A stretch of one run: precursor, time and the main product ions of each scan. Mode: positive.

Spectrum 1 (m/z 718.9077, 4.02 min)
productMz: [133.084, 177.111, 261.129, 305.156, 349.182, 393.207, 437.234, 481.260, 525.285, 569.313]
height: [10000, 4737, 3247, 4004, 4298, 4270, 5785, 6210, 5356, 2730]

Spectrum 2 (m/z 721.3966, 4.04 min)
productMz: [133.085, 177.110, 393.208, 437.233, 481.263, 525.289, 718.385, 718.885, 719.385, 721.391]
height: [1531, 639, 626, 897, 991, 880, 2263, 1769, 1074, 10000]

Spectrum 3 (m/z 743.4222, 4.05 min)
productMz: [89.057, 133.083, 177.107, 305.151, 349.178, 393.204, 481.253, 740.392, 740.885, 741.398]
height: [3078, 9297, 5605, 3171, 2991, 2684, 4454, 10000, 7428, 4840]

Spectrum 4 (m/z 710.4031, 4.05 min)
productMz: [89.059, 133.084, 177.109, 261.130, 349.180, 393.204, 437.229, 481.267, 525.279, 569.313]
height: [2322, 10000, 5815, 2316, 2952, 2795, 3574, 4138, 3103, 3821]

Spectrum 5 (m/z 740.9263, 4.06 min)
productMz: [89.058, 133.084, 177.111, 305.154, 349.180, 393.209, 437.231, 481.260, 525.283, 569.311]
height: [2548, 10000, 4893, 3600, 3601, 4178, 4577, 5039, 3851, 3199]

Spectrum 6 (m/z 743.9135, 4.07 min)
productMz: [133.086, 177.113, 393.209, 437.238, 481.260, 525.287, 740.401, 740.901, 741.404, 743.908]
height: [1661, 871, 885, 854, 1245, 970, 1371, 2018, 1058, 10000]

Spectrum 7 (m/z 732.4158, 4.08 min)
productMz: [111.044, 133.085, 177.110, 305.157, 349.180, 393.209, 437.236, 481.264, 525.287, 569.312]
height: [3513, 10000, 4324, 3489, 6050, 3914, 6211, 6919, 7046, 4414]

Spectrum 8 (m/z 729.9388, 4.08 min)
productMz: [89.058, 133.085, 177.111, 331.173, 349.180, 393.208, 437.231, 481.261, 525.284, 569.311]
height: [2483, 10000, 4460, 2363, 3779, 2356, 2742, 3022, 2883, 3247]

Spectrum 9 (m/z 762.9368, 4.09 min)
productMz: [89.059, 133.084, 177.111, 305.157, 349.181, 393.209, 437.235, 481.261, 525.287, 569.313]
height: [2445, 10000, 5036, 2425, 3293, 4279, 4771, 5307, 5989, 3986]

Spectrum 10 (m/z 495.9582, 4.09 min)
productMz: [87.043, 89.057, 111.041, 113.057, 133.085, 137.058, 155.071, 177.110, 195.119, 277.093]
height: [1656, 4272, 2573, 1946, 10000, 4521, 2125, 2747, 1808, 1953]

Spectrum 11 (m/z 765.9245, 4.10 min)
productMz: [133.084, 177.112, 393.208, 437.235, 481.261, 525.288, 762.407, 762.910, 763.409, 765.918]
height: [2316, 1290, 1063, 1206, 1588, 1200, 1418, 2290, 958, 10000]

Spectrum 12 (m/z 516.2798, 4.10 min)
productMz: [133.081, 207.051, 217.102, 251.076, 277.093, 305.154, 349.181, 393.209, 437.230, 481.261]
height: [3464, 2861, 2954, 3728, 2947, 3940, 5815, 6797, 10000, 9165]

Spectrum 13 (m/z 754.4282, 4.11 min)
productMz: [133.085, 177.110, 305.156, 349.181, 393.210, 437.235, 481.259, 525.286, 569.320, 613.348]
height: [10000, 3872, 2266, 2573, 3467, 2979, 4519, 3098, 1926, 2343]

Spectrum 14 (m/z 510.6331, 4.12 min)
productMz: [89.061, 95.050, 111.044, 131.070, 133.087, 137.059, 155.071, 177.113, 393.210, 508.321]
height: [6694, 2087, 3616, 2172, 10000, 4900, 3435, 2644, 2158, 2009]

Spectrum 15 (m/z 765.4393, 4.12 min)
productMz: [89.058, 133.083, 155.067, 177.110, 199.098, 221.136, 283.174, 437.232, 481.263, 525.290]
height: [2847, 10000, 1385, 4089, 1079, 1462, 1219, 1598, 1748, 1729]

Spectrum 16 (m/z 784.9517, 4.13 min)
productMz: [133.084, 177.110, 305.155, 349.183, 393.209, 437.235, 481.262, 525.288, 569.312, 613.341]
height: [10000, 4585, 2712, 4131, 3777, 4180, 6260, 5933, 3804, 2137]

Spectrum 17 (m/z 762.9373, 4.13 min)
productMz: [89.058, 131.069, 133.084, 177.110, 184.071, 199.095, 437.234, 481.256, 525.282, 569.320]
height: [1652, 1827, 10000, 5938, 3525, 2686, 1426, 2418, 2322, 2035]

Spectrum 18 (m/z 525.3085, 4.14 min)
productMz: [87.042, 89.057, 99.045, 133.085, 137.058, 155.069, 177.111, 246.924, 437.232, 481.255]
height: [2427, 8081, 1758, 10000, 2771, 1954, 2727, 3855, 2264, 2362]

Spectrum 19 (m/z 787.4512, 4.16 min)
productMz: [87.043, 89.058, 131.067, 133.084, 134.091, 177.110, 199.092, 393.212, 481.264, 525.286]
height: [1442, 2007, 1433, 10000, 1340, 5386, 1284, 1326, 1539, 1456]

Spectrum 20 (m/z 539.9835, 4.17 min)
productMz: [89.059, 111.042, 113.058, 133.085, 137.059, 155.070, 177.110, 229.117, 481.261, 525.283]
height: [6108, 3596, 1965, 10000, 3875, 2759, 3857, 2930, 2708, 2131]

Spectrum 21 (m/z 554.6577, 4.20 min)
productMz: [89.059, 132.044, 133.085, 137.059, 143.079, 160.041, 162.040, 177.113, 201.065, 481.255]
height: [3806, 2131, 10000, 2930, 9380, 4336, 3538, 3308, 2007, 1987]

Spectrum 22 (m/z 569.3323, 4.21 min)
productMz: [87.041, 133.083, 137.057, 143.078, 160.041, 165.060, 177.110, 352.127, 430.105, 525.291]
height: [2063, 5122, 2086, 4109, 4243, 8306, 2128, 10000, 7163, 1819]

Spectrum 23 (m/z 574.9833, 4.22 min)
productMz: [133.083, 165.062, 349.184, 352.123, 353.127, 430.101, 431.106, 437.234, 481.259, 525.284]
height: [1454, 7275, 1434, 10000, 2291, 6450, 2671, 2400, 2306, 2734]

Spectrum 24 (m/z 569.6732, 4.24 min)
productMz: [133.085, 143.079, 160.041, 162.053, 165.063, 199.044, 217.046, 341.113, 352.125, 430.105]
height: [2681, 4216, 3696, 1572, 9331, 1990, 1542, 1827, 10000, 8413]

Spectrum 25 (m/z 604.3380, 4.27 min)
productMz: [133.082, 177.111, 326.145, 328.128, 373.147, 445.168, 481.260, 525.287, 526.230, 527.232]
height: [3228, 1696, 1589, 1757, 3394, 2769, 2252, 2830, 10000, 2859]

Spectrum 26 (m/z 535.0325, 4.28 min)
productMz: [188.073, 278.988, 293.956, 301.979, 302.987, 303.986, 319.989, 348.975, 349.980, 535.038]
height: [2404, 813, 1273, 1204, 10000, 1560, 1014, 3989, 748, 629]

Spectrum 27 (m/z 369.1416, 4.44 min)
productMz: [139.084, 241.093, 255.117, 256.117, 267.070, 310.096, 322.073, 337.114, 338.117, 369.138]
height: [464, 518, 486, 870, 778, 1296, 508, 10000, 2129, 562]

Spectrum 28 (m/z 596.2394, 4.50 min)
productMz: [106.064, 158.083, 160.039, 178.081, 201.084, 215.100, 220.093, 259.068, 306.147, 333.091]
height: [10000, 1764, 3269, 1558, 4587, 3657, 1787, 2605, 2180, 5249]

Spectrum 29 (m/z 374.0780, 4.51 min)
productMz: [104.046, 114.036, 132.045, 159.052, 160.039, 200.032, 215.044, 216.043, 285.941, 313.200]
height: [1293, 3091, 555, 10000, 2211, 484, 1627, 386, 377, 643]

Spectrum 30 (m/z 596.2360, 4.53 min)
productMz: [106.063, 159.073, 160.042, 192.101, 201.066, 201.086, 215.102, 259.071, 306.139, 333.087]
height: [10000, 2507, 2554, 3262, 3423, 6743, 3579, 2820, 3518, 8027]

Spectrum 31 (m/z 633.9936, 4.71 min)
productMz: [133.063, 218.076, 299.141, 330.124, 362.176, 363.174, 372.817, 417.916, 544.907, 633.988]
height: [939, 522, 988, 539, 1000, 1018, 504, 1092, 605, 10000]

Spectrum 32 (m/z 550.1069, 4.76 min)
productMz: [100.110, 101.114, 143.079, 187.074, 246.927, 272.937, 273.949, 454.283, 489.305, 550.106]
height: [3064, 286, 293, 436, 654, 1884, 160, 386, 226, 10000]

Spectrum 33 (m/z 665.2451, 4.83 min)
productMz: [172.075, 188.070, 233.091, 315.098, 315.133, 443.145, 511.196, 512.196, 528.203, 529.202]
height: [4355, 3840, 4236, 10000, 7490, 8135, 7139, 3267, 3999, 3884]

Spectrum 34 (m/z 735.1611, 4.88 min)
productMz: [335.089, 357.094, 358.097, 379.077, 380.081, 381.085, 395.044, 397.088, 413.052, 431.066]
height: [928, 3530, 1365, 10000, 2942, 1118, 682, 1639, 1780, 1399]

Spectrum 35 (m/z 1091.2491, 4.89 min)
productMz: [357.093, 358.095, 379.073, 380.078, 381.076, 397.084]
height: [734, 348, 10000, 2125, 598, 1285]

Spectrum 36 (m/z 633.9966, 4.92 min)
productMz: [249.047, 277.139, 299.137, 300.134, 327.129, 372.823, 383.320, 459.303, 544.917, 633.992]
height: [1218, 4346, 10000, 1259, 980, 3076, 950, 2299, 1981, 1102]

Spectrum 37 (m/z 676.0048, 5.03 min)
productMz: [86.096, 100.110, 120.078, 130.103, 187.070, 207.117, 372.819, 398.837, 445.947, 676.005]
height: [203, 1390, 359, 139, 201, 188, 565, 1428, 137, 10000]

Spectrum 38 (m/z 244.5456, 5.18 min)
productMz: [118.945, 202.073, 215.086, 228.087, 229.095, 230.104, 231.080, 233.076, 234.083, 235.090]
height: [620, 969, 1981, 620, 1312, 782, 765, 10000, 2427, 584]

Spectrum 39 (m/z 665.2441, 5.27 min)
productMz: [205.094, 233.090, 255.113, 299.136, 313.149, 315.094, 315.130, 316.100, 511.197, 529.208]
height: [4380, 6729, 2360, 5146, 7241, 10000, 8398, 2480, 3694, 2639]

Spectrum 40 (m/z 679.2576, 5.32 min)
productMz: [115.037, 205.095, 233.090, 315.134, 316.137, 329.110, 329.151, 330.118, 425.135, 457.161]
height: [1407, 1724, 2500, 4529, 1547, 10000, 1467, 1587, 1534, 4402]

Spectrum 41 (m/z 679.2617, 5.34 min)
productMz: [115.038, 188.066, 205.100, 233.091, 315.135, 316.137, 329.111, 330.118, 347.127, 457.162]
height: [2434, 1738, 1814, 2810, 6562, 1753, 10000, 2030, 1471, 5103]

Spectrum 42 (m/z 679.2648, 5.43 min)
productMz: [120.078, 188.068, 205.092, 269.130, 301.149, 315.136, 329.109, 329.145, 330.153, 457.164]
height: [1541, 4185, 1672, 1439, 1781, 1517, 3081, 10000, 2781, 1678]

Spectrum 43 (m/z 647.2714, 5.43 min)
productMz: [190.085, 241.099, 255.118, 299.104, 299.139, 300.144, 301.154, 313.152, 331.135, 441.167]
height: [1089, 620, 905, 1571, 10000, 2007, 662, 1594, 565, 1332]

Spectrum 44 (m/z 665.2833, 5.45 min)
productMz: [205.096, 255.109, 299.139, 313.154, 314.149, 315.133, 316.138, 441.167, 459.172, 665.279]
height: [1749, 3599, 3982, 10000, 2023, 4407, 2087, 2585, 1490, 1663]

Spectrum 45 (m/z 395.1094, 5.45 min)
productMz: [209.128, 244.919, 275.176, 292.198, 293.185, 302.185, 303.191, 358.245, 376.255, 377.261]
height: [692, 458, 667, 1044, 1248, 1301, 483, 504, 10000, 2350]

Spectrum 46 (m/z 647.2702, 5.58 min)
productMz: [190.085, 205.095, 255.111, 299.137, 300.140, 301.117, 327.132, 441.164, 443.180, 647.271]
height: [738, 743, 889, 10000, 1891, 980, 859, 1252, 995, 2722]

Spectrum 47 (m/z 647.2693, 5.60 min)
productMz: [190.084, 205.095, 255.111, 299.137, 300.141, 301.116, 327.131, 441.165, 443.179, 647.269]
height: [736, 710, 941, 10000, 1786, 927, 850, 1054, 939, 1938]

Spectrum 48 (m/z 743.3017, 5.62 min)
productMz: [233.075, 248.098, 311.089, 354.109, 356.088, 371.110, 372.113, 373.112, 373.195, 374.198]
height: [989, 786, 760, 1620, 573, 10000, 2389, 860, 3381, 729]

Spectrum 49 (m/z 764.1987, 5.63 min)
productMz: [184.072, 185.075, 186.076, 393.092, 394.096]
height: [10000, 1262, 415, 2075, 455]

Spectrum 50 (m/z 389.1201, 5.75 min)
productMz: [107.048, 169.030, 221.074, 235.092, 236.098, 237.104, 250.116, 251.115, 315.082, 329.103]
height: [4016, 2278, 1337, 3777, 10000, 1765, 4802, 1156, 2130, 1266]

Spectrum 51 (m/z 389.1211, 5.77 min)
productMz: [107.048, 169.027, 221.073, 235.092, 236.098, 237.104, 250.112, 251.123, 315.087, 329.093]
height: [2864, 847, 1951, 6021, 10000, 1765, 3506, 828, 1531, 1110]

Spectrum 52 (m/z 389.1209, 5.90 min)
productMz: [107.048, 169.030, 221.075, 235.092, 236.099, 237.102, 248.097, 250.113, 315.083, 316.090]
height: [2462, 791, 1102, 2427, 10000, 1461, 414, 1766, 1680, 505]

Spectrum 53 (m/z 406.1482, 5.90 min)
productMz: [107.047, 169.029, 184.075, 221.076, 235.098, 236.098, 250.114, 315.086, 316.086, 329.101]
height: [833, 1926, 1234, 1478, 1194, 10000, 3752, 4622, 981, 1552]

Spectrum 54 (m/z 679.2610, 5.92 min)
productMz: [184.071, 188.069, 233.091, 301.153, 313.153, 315.097, 316.102, 329.149, 330.150, 543.220]
height: [1392, 2832, 3325, 4019, 1665, 7144, 1354, 10000, 3289, 1566]

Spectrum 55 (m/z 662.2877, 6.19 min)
productMz: [205.098, 255.112, 300.149, 313.154, 314.158, 315.135, 341.149, 455.184, 457.196, 662.294]
height: [590, 1302, 522, 10000, 2010, 988, 921, 1290, 1070, 1227]

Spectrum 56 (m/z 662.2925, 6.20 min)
productMz: [190.087, 255.113, 300.149, 313.157, 314.160, 315.136, 341.153, 455.186, 457.201, 662.297]
height: [596, 1350, 611, 10000, 2079, 641, 901, 1124, 887, 576]

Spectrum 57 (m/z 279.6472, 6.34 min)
productMz: [104.105, 124.999, 136.931, 154.942, 172.955, 184.075, 190.963, 198.971, 216.981, 228.982]
height: [4744, 2898, 2036, 2026, 2323, 10000, 3469, 2874, 3174, 2272]

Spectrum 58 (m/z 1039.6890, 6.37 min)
productMz: [104.106, 184.073, 502.331, 520.341, 521.344, 522.346, 1039.677]
height: [1406, 3123, 555, 10000, 2842, 498, 657]

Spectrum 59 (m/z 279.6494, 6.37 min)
productMz: [104.106, 124.999, 136.929, 149.011, 162.947, 172.950, 184.073, 190.959, 198.969, 216.979]
height: [3767, 2856, 2537, 2091, 1851, 3022, 10000, 3623, 4160, 4280]

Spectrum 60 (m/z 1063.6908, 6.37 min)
productMz: [104.105, 184.071, 483.244, 502.314, 520.338, 521.341, 542.319, 543.324, 544.338, 545.335]
height: [5107, 8784, 2349, 1074, 10000, 2012, 3167, 1398, 8809, 2236]

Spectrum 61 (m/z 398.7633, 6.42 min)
productMz: [124.997, 163.015, 184.079, 313.206, 319.195, 321.217, 331.218, 337.211, 338.214, 339.223]
height: [1897, 3389, 2067, 1132, 2393, 1621, 1638, 10000, 1909, 4189]

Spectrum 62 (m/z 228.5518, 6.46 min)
productMz: [97.960, 136.072, 137.038, 152.059, 173.067, 186.048, 191.082, 215.086, 216.096, 220.068]
height: [539, 513, 552, 584, 610, 682, 571, 10000, 533, 2590]

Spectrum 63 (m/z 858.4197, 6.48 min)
productMz: [146.983, 184.071, 313.276, 314.281, 459.249, 460.255, 461.260, 518.325, 519.332, 520.350]
height: [5332, 848, 2202, 593, 7295, 2065, 372, 10000, 2111, 513]

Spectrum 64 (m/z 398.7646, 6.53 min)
productMz: [125.000, 163.015, 184.075, 313.205, 319.197, 331.214, 337.204, 338.210, 339.221, 357.232]
height: [1605, 3044, 1896, 1793, 3240, 1903, 10000, 2939, 3118, 859]

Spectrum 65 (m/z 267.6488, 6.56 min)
productMz: [104.110, 125.002, 136.934, 154.942, 162.944, 172.956, 184.076, 190.965, 198.969, 216.981]
height: [8765, 2705, 4456, 3655, 3018, 2927, 10000, 5029, 3342, 7188]

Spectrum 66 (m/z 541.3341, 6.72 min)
productMz: [104.106, 146.982, 184.073, 240.098, 339.224, 339.291, 475.212, 485.266, 486.267, 504.347]
height: [5405, 1803, 992, 600, 600, 2854, 752, 10000, 673, 1173]

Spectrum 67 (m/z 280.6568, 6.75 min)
productMz: [104.106, 112.992, 124.999, 136.931, 154.940, 172.954, 184.074, 190.963, 198.969, 216.980]
height: [4673, 2588, 2389, 2318, 1764, 2228, 10000, 3723, 3440, 4329]

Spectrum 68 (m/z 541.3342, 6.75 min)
productMz: [104.106, 146.981, 184.074, 339.226, 339.292, 441.242, 475.219, 485.267, 486.274, 504.348]
height: [4153, 2117, 1398, 474, 2913, 354, 537, 10000, 505, 1110]

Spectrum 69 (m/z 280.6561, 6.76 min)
productMz: [104.106, 112.989, 124.999, 136.924, 149.022, 172.952, 184.074, 190.963, 198.965, 216.979]
height: [6318, 2549, 2493, 1829, 4153, 4788, 10000, 3601, 1991, 4690]

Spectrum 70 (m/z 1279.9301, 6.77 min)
productMz: [104.106, 184.073, 185.076, 522.358, 523.363, 758.580, 759.573, 760.591, 761.602, 1279.929]
height: [641, 10000, 427, 3467, 878, 1554, 587, 1017, 417, 305]

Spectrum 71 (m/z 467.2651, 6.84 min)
productMz: [161.135, 184.064, 292.309, 337.211, 347.179, 367.199, 371.293, 393.185, 465.247, 467.262]
height: [508, 405, 438, 657, 421, 611, 438, 458, 1165, 10000]

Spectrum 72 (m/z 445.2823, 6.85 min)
productMz: [149.059, 151.073, 167.071, 169.050, 169.087, 193.049, 195.065, 221.046, 223.060, 337.201]
height: [3252, 3450, 4241, 1666, 1620, 1602, 10000, 1643, 5127, 1844]

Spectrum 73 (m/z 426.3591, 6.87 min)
productMz: [85.027, 121.097, 135.114, 144.103, 241.149, 247.246, 343.196, 361.212, 367.290, 426.361]
height: [9800, 992, 767, 3245, 801, 919, 2397, 1093, 1255, 10000]

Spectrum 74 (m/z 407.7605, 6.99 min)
productMz: [86.097, 93.059, 104.109, 125.002, 163.013, 174.989, 181.023, 184.073, 262.256, 264.275]
height: [789, 789, 863, 1177, 1451, 1091, 823, 10000, 920, 1600]

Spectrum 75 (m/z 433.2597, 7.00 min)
productMz: [86.088, 163.024, 184.075, 200.026, 201.019, 222.021, 307.107, 339.225, 340.226, 433.257]
height: [523, 518, 1962, 493, 547, 533, 498, 652, 573, 10000]

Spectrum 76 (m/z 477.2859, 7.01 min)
productMz: [86.103, 163.015, 164.082, 181.028, 207.061, 253.080, 337.210, 391.189, 419.279, 477.289]
height: [395, 498, 403, 379, 584, 486, 634, 449, 856, 10000]

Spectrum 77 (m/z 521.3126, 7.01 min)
productMz: [86.090, 104.100, 124.995, 184.072, 185.078, 258.111, 337.200, 463.322, 478.330, 521.311]
height: [558, 788, 548, 10000, 809, 493, 812, 572, 645, 6226]

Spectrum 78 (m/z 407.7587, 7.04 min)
productMz: [125.000, 163.016, 181.025, 184.075, 185.077, 189.004, 211.028, 264.268, 334.173, 335.168]
height: [1426, 2766, 1825, 10000, 1465, 1079, 1086, 1949, 1838, 2014]

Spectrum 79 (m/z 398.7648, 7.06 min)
productMz: [125.000, 163.018, 181.026, 184.078, 313.204, 319.195, 331.215, 337.206, 338.213, 339.220]
height: [1313, 2939, 1096, 2510, 1282, 3599, 1750, 10000, 1483, 4817]

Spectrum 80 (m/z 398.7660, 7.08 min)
productMz: [124.999, 163.017, 184.074, 313.204, 319.196, 331.221, 337.207, 338.210, 339.222, 357.239]
height: [1787, 2290, 1331, 1621, 3145, 2206, 10000, 2661, 4260, 1301]

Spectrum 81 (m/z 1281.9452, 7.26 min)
productMz: [104.107, 184.074, 185.077, 524.373, 525.378, 758.576, 759.577, 760.590, 761.591, 1281.948]
height: [505, 10000, 465, 4495, 1089, 2094, 1055, 1543, 533, 649]

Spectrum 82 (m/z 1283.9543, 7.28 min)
productMz: [104.106, 184.074, 524.374, 525.375, 758.573, 759.579, 760.590, 761.591, 1281.950, 1283.965]
height: [554, 10000, 3657, 1014, 1725, 715, 1538, 640, 411, 614]

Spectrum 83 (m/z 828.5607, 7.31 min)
productMz: [146.983, 184.073, 299.062, 307.265, 502.328, 623.508, 645.492, 646.493, 769.477, 828.551]
height: [1729, 10000, 696, 823, 789, 907, 2355, 1636, 2169, 983]

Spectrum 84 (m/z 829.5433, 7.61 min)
productMz: [146.982, 184.073, 185.075, 309.280, 310.285, 437.243, 645.489, 646.487, 649.519, 769.485]
height: [1282, 10000, 695, 7163, 1974, 624, 1885, 901, 682, 1411]

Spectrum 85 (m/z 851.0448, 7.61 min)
productMz: [133.087, 147.046, 177.114, 184.073, 185.078, 309.281, 310.283, 393.213, 481.266, 504.354]
height: [1069, 658, 989, 8960, 1041, 10000, 2322, 630, 707, 595]

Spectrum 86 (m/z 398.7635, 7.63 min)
productMz: [125.000, 163.014, 184.073, 313.206, 319.195, 321.213, 331.218, 337.207, 339.222, 340.226]
height: [2462, 2141, 8691, 2052, 3337, 2120, 2435, 10000, 7539, 1813]

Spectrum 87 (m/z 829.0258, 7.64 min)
productMz: [133.084, 146.981, 177.113, 184.073, 309.279, 310.283, 645.497, 646.491, 769.491, 770.492]
height: [732, 1433, 551, 10000, 4910, 997, 1284, 611, 735, 492]

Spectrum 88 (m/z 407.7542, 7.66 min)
productMz: [86.095, 125.001, 163.016, 169.016, 170.994, 184.073, 189.009, 264.270, 283.263, 335.170]
height: [1301, 1896, 1434, 1180, 1011, 10000, 1415, 2622, 978, 1168]

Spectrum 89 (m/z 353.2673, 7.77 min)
productMz: [98.989, 124.998, 149.011, 184.072, 185.076, 264.271, 265.272, 313.208, 331.217, 332.222]
height: [321, 679, 327, 10000, 831, 4956, 1094, 408, 572, 313]

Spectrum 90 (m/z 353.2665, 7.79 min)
productMz: [98.981, 124.998, 184.073, 185.075, 264.267, 265.268, 313.206, 331.215, 332.217, 353.261]
height: [404, 1294, 10000, 659, 4880, 856, 410, 425, 530, 640]

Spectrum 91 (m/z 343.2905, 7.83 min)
productMz: [86.094, 95.071, 98.984, 110.095, 124.998, 184.073, 185.074, 256.268, 264.268, 265.270]
height: [633, 581, 798, 410, 1929, 10000, 446, 530, 5034, 1501]

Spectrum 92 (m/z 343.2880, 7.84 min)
productMz: [86.096, 98.984, 104.105, 125.000, 144.998, 184.074, 185.078, 264.228, 264.268, 265.276]
height: [679, 695, 405, 3213, 308, 10000, 338, 439, 6025, 1017]

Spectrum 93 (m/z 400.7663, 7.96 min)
productMz: [124.999, 163.011, 184.026, 184.073, 185.075, 264.273, 272.992, 321.212, 337.208, 339.221]
height: [984, 559, 517, 10000, 1010, 880, 572, 510, 995, 1105]

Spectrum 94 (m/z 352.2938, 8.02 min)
productMz: [86.097, 124.999, 184.073, 185.076, 256.259, 264.268, 265.271]
height: [504, 1813, 10000, 759, 301, 5884, 1116]

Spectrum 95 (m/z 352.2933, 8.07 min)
productMz: [86.096, 104.108, 124.999, 184.073, 185.078, 264.270, 265.272]
height: [567, 412, 1871, 10000, 437, 5620, 995]

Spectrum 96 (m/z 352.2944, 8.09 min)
productMz: [124.999, 184.074, 185.076, 264.269, 265.272]
height: [1893, 10000, 720, 6519, 1198]

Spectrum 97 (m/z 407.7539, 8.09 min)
productMz: [124.999, 163.017, 184.073, 185.016, 185.076, 189.004, 191.002, 262.255, 264.269, 265.268]
height: [1554, 1857, 10000, 831, 1061, 1061, 884, 1589, 2681, 1287]

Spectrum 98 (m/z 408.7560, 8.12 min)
productMz: [124.997, 140.987, 163.018, 181.029, 184.074, 185.009, 190.998, 258.008, 264.270, 354.193]
height: [1971, 995, 2893, 931, 10000, 1454, 1013, 923, 2520, 923]

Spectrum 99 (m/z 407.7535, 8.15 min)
productMz: [124.998, 163.015, 174.991, 176.986, 181.026, 184.072, 189.004, 203.025, 262.260, 264.270]
height: [1243, 2278, 1211, 679, 1087, 10000, 1019, 844, 963, 2382]

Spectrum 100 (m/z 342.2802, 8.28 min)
productMz: [86.097, 98.984, 125.000, 184.073, 185.077, 236.241, 262.254, 263.255, 264.270, 265.274]
height: [468, 367, 2268, 10000, 817, 652, 2759, 715, 2076, 359]

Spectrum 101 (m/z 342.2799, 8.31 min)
productMz: [82.065, 124.997, 163.030, 184.028, 184.073, 185.078, 262.218, 262.258, 263.258, 264.266]
height: [961, 1812, 531, 470, 10000, 727, 559, 1632, 1051, 1292]

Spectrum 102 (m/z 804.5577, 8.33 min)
productMz: [146.981, 184.073, 599.507, 621.490, 622.493, 623.501, 745.483, 746.488, 747.494, 804.557]
height: [7266, 7573, 1823, 10000, 4158, 1782, 5566, 2703, 1188, 6011]

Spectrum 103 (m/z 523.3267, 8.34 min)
productMz: [104.108, 123.112, 125.006, 184.035, 184.073, 185.076, 465.251, 467.272, 521.310, 523.326]
height: [860, 653, 1083, 711, 8267, 695, 923, 1099, 5791, 10000]

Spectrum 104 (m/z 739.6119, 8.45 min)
productMz: [184.074, 341.310, 381.299, 382.302, 383.307, 601.525]
height: [3997, 322, 10000, 2720, 368, 454]

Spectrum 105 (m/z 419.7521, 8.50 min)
productMz: [86.095, 124.999, 142.999, 163.015, 174.988, 181.024, 184.072, 189.008, 191.004, 211.028]
height: [1852, 3406, 2148, 7134, 1973, 2092, 10000, 1907, 1671, 1973]

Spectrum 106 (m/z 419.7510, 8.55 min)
productMz: [124.999, 140.983, 154.997, 163.014, 166.999, 174.992, 181.025, 183.031, 184.073, 189.006]
height: [4219, 1719, 1782, 6978, 2457, 1693, 3289, 2089, 10000, 2605]

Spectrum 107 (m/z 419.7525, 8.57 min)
productMz: [124.997, 140.983, 163.016, 167.000, 181.024, 184.073, 185.009, 189.006, 209.010, 223.023]
height: [3401, 3391, 7251, 2444, 2615, 10000, 2322, 2078, 2034, 1956]

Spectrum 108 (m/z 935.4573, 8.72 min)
productMz: [86.096, 145.071, 147.047, 184.074, 189.090, 191.073, 299.067, 309.107, 527.343, 935.458]
height: [464, 490, 1689, 2216, 490, 1000, 438, 453, 490, 10000]

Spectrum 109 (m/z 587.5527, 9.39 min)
productMz: [475.984, 587.552]
height: [446, 10000]

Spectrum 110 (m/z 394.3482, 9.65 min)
productMz: [86.094, 125.000, 134.095, 135.099, 184.072, 262.256, 265.275, 322.255, 323.255, 394.348]
height: [267, 239, 2554, 405, 1508, 311, 214, 358, 428, 10000]

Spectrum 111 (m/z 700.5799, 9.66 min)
productMz: [184.073, 252.268, 253.273, 264.269, 265.273, 282.280, 502.498, 520.515]
height: [4431, 1337, 338, 10000, 1797, 1649, 398, 688]

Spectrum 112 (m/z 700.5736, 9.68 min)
productMz: [184.073, 252.269, 264.269, 265.273, 266.276, 282.278, 283.281, 520.512]
height: [4001, 1064, 10000, 1670, 325, 1118, 363, 575]

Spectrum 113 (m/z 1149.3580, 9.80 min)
productMz: [146.981, 184.073, 185.077, 597.492, 721.482, 758.575, 759.577, 780.555, 781.558, 782.566]
height: [1010, 10000, 912, 567, 845, 1392, 582, 2074, 847, 1166]

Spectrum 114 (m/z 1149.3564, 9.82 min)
productMz: [184.072, 185.074, 721.485, 758.571, 759.588, 760.594, 780.552, 781.558, 782.561, 783.564]
height: [10000, 848, 765, 1289, 760, 780, 1886, 903, 983, 457]

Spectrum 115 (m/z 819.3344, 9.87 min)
productMz: [147.047, 184.073, 185.077, 819.335]
height: [729, 10000, 710, 1906]

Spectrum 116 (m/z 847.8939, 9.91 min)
productMz: [145.073, 147.048, 177.110, 184.072, 185.078, 188.102, 191.072, 780.558, 781.563, 847.885]
height: [453, 1355, 596, 10000, 458, 720, 830, 573, 487, 716]

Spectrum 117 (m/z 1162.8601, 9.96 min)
productMz: [146.982, 147.048, 184.073, 597.492, 721.483, 758.572, 780.555, 781.567, 782.574, 808.591]
height: [1042, 977, 10000, 934, 873, 1407, 2396, 949, 1489, 897]

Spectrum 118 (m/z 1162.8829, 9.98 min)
productMz: [146.979, 184.072, 721.483, 758.581, 760.590, 780.553, 781.558, 782.576, 786.601, 808.585]
height: [1048, 10000, 1052, 1058, 574, 2175, 1107, 1858, 640, 595]

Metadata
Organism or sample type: Homo sapiens
Acquired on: maXis
Run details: material: plasma
Data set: S aureus infection biomarkers
Accession: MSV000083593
